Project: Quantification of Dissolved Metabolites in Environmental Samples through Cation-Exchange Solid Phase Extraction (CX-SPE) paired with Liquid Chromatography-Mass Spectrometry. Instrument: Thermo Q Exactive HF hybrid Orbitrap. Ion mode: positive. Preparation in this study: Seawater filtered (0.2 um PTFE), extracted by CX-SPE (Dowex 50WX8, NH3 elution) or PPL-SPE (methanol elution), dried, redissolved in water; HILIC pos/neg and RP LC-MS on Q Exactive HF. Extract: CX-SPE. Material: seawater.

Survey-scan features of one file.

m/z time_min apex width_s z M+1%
456.074 1.98 1.1e5 10 - -
284.197 1.98 8.0e4 23 - -
107.086 1.98 7.6e4 32 - -
316.064 1.98 7.4e4 10 - -
130.065 1.98 7.1e4 9 - -
328.233 1.98 6.4e4 7 - -
208.080 1.98 5.9e4 8 - -
304.212 1.98 5.7e4 6 - -
381.238 1.98 5.4e4 9 - -
161.107 1.98 4.7e4 5 - -
224.186 1.98 4.4e4 5 - -
253.086 1.98 3.7e4 6 - -
288.181 1.98 3.6e4 8 - -
232.119 1.98 3.6e4 8 - -
324.202 1.98 3.2e4 5 - -
191.118 1.98 3.0e4 8 - -
179.128 2.00 1.2e5 9 - -
336.181 2.00 1.0e5 131 - -
131.118 2.00 6.5e4 14 - -
85.065 2.00 5.3e4 9 - -
316.175 2.00 5.0e4 33 - -
260.959 2.00 4.8e4 6 - -
112.051 2.00 3.9e4 13 - -
205.086 2.00 3.6e4 6 - -
133.101 2.00 2.6e4 5 - -
440.045 2.01 1.4e5 5 - -
452.116 2.01 1.3e5 4 - -
226.090 2.01 1.1e5 9 - -
445.000 2.01 9.8e4 5 - -
185.117 2.01 9.8e4 9 - -
457.072 2.01 6.6e4 5 - -
466.982 2.01 6.4e4 5 - -
332.163 2.01 5.8e4 4 - -
264.030 2.01 5.3e4 4 - -
423.018 2.01 5.0e4 4 - -
202.144 2.01 4.7e4 12 - -
446.259 2.01 3.7e4 5 - -
291.137 2.03 6.6e4 5 - -
203.071 2.03 4.3e4 6 - -
185.137 2.03 4.1e4 11 - -
292.014 2.03 4.0e4 31 - -
81.070 2.03 3.2e4 17 - -
273.058 2.04 8.7e4 5 - -
177.102 2.04 5.8e4 16 - -
298.156 2.04 4.8e4 11 - -
113.060 2.04 3.9e4 18 - -
234.170 2.04 3.8e4 4 - -
246.243 2.04 3.8e4 22 - -
224.071 2.04 3.5e4 5 - -
322.165 2.04 3.2e4 9 - -
259.165 2.04 3.1e4 5 - -
297.160 2.04 3.1e4 9 - -
61.048 2.04 3.0e4 17 - -
298.176 2.04 2.7e4 13 - -
192.102 2.06 1.4e5 24 - -
111.044 2.06 6.6e4 7 - -
171.102 2.06 6.4e4 7 - -
394.234 2.06 4.4e4 96 - -
233.128 2.06 3.7e4 15 - -
93.070 2.06 3.4e4 11 - -
126.078 2.06 2.5e4 5 - -
300.134 2.07 1.2e5 4 - -
153.102 2.07 7.6e4 26 - -
217.155 2.07 3.3e4 8 - -
412.390 2.07 3.3e4 7 - -
345.181 2.07 3.2e4 6 - -
331.202 2.07 3.1e4 8 - -
199.115 2.09 5.0e4 13 - -
332.254 2.09 3.8e4 6 - -
144.077 2.09 3.7e4 16 - -
164.107 2.11 1.0e5 16 - -
127.021 2.11 9.0e4 6 - -
198.055 2.11 4.9e4 8 - -
274.201 2.11 4.7e4 6 - -
251.991 2.11 4.4e4 28 - -
216.142 2.11 4.3e4 8 - -
238.155 2.11 3.0e4 7 - -
134.071 2.12 8.0e4 8 - -
402.234 2.12 5.8e4 7 - -
274.213 2.12 4.8e4 4 - -
160.133 2.12 4.4e4 11 - -
164.007 2.12 3.7e4 22 - -
186.222 2.12 3.0e4 8 - -
110.097 2.12 2.9e4 8 - -
214.126 2.14 9.4e4 17 - -
96.081 2.14 9.1e4 33 - -
177.113 2.14 4.1e4 8 - -
150.103 2.14 4.0e4 16 - -
401.248 2.14 3.5e4 8 - -
256.191 2.14 3.3e4 6 - -
708.511 2.14 2.9e4 8 - -
253.086 2.14 2.4e4 6 - -
151.112 2.14 2.4e4 9 - -
249.124 2.15 9.3e4 19 - -
157.076 2.15 8.4e4 14 - -
271.996 2.15 8.0e4 6 - -
145.076 2.15 7.6e4 14 - -
143.118 2.15 7.5e4 8 - -
133.086 2.15 7.0e4 8 - -
340.259 2.15 6.2e4 9 - -
211.116 2.15 4.3e4 13 - -
165.102 2.17 1.2e5 30 - -
442.058 2.17 1.1e5 6 - -
197.100 2.17 9.7e4 9 - -
204.066 2.17 6.6e4 6 - -
134.060 2.17 4.9e4 14 - -
189.055 2.17 3.1e4 6 - -
174.185 2.17 2.9e4 5 - -
214.050 2.19 1.1e5 9 - -
122.060 2.19 6.8e4 12 - -
257.027 2.19 5.5e4 4 - -
167.118 2.19 4.8e4 34 - -
113.079 2.19 4.4e4 5 - -
382.259 2.19 4.4e4 6 - -
183.149 2.19 3.6e4 8 - -
178.086 2.20 1.2e5 12 - -
200.071 2.20 9.4e4 9 - -
131.061 2.20 4.8e4 6 - -
202.050 2.20 3.4e4 4 - -
151.033 2.20 3.2e4 5 - -
155.118 2.22 1.2e5 9 - -
225.160 2.22 1.0e5 6 - -
129.102 2.22 9.0e4 9 - -
163.087 2.22 7.0e4 12 - -
138.103 2.22 5.9e4 40 - -
254.118 2.22 3.9e4 6 - -
405.200 2.22 3.3e4 10 - -
358.208 2.23 1.1e5 5 - -
93.070 2.23 3.5e4 9 - -
139.087 2.25 1.4e5 21 - -
237.124 2.25 1.3e5 6 - -
195.113 2.25 1.3e5 6 - -
187.144 2.25 1.0e5 4 - -
202.086 2.25 9.5e4 9 - -
184.097 2.25 9.0e4 9 - -
226.108 2.25 8.7e4 7 - -
206.081 2.25 8.5e4 15 - -
238.144 2.25 8.0e4 40 - -
292.155 2.25 7.6e4 9 - -
235.108 2.25 7.3e4 9 - -
120.081 2.25 6.6e4 14 - -
193.096 2.25 6.1e4 26 - -
232.155 2.25 5.4e4 9 - -
157.134 2.25 5.2e4 7 - -
169.086 2.25 5.2e4 14 - -
207.113 2.25 4.9e4 19 - -
150.055 2.25 4.9e4 8 - -
173.129 2.25 4.7e4 5 - -
229.155 2.25 4.5e4 11 - -
262.165 2.25 4.0e4 4 - -
295.165 2.25 3.8e4 13 - -
265.155 2.25 3.7e4 10 - -
260.150 2.25 3.6e4 11 - -
240.123 2.26 1.4e5 5 - -
246.112 2.26 1.3e5 5 - -
216.123 2.26 1.3e5 4 - -
167.082 2.26 1.3e5 5 - -
142.086 2.26 1.3e5 35 - -
183.113 2.26 1.2e5 6 - -
252.123 2.26 1.2e5 9 - -
222.113 2.26 1.2e5 33 - -
242.139 2.26 1.2e5 5 - -
127.087 2.26 1.2e5 8 - -
230.139 2.26 1.2e5 9 - -
220.097 2.26 1.1e5 5 - -
169.097 2.26 1.1e5 7 - -
202.144 2.26 1.1e5 5 - -
164.071 2.26 1.1e5 6 - -
141.102 2.26 1.0e5 6 - -
218.081 2.26 9.9e4 6 - -
106.066 2.26 9.9e4 4 - -
217.107 2.26 9.6e4 4 - -
439.121 2.26 9.5e4 6 - -
227.139 2.26 9.4e4 7 - -
190.086 2.26 9.3e4 6 - -
223.144 2.26 9.2e4 5 - -
224.092 2.26 9.0e4 7 - -
268.155 2.26 9.0e4 9 - -
226.144 2.26 8.9e4 25 - -
225.123 2.26 8.7e4 9 - -
232.097 2.26 8.7e4 6 - -
266.139 2.26 8.6e4 8 - -
236.128 2.26 8.6e4 5 - -
214.144 2.26 8.4e4 26 - -
211.108 2.26 8.4e4 6 - -
250.107 2.26 8.2e4 6 - -
209.092 2.26 8.2e4 6 - -
253.155 2.26 8.1e4 5 - -
278.139 2.26 8.1e4 5 - -
137.071 2.26 8.1e4 22 - -
170.081 2.26 7.8e4 5 - -
264.123 2.26 7.6e4 6 - -
209.129 2.26 7.5e4 12 - -
189.066 2.26 7.5e4 6 - -
254.139 2.26 7.3e4 10 - -
159.113 2.26 7.1e4 6 - -
267.134 2.26 6.8e4 8 - -
215.139 2.26 6.8e4 5 - -
179.082 2.26 6.8e4 5 - -
157.097 2.26 6.6e4 19 - -
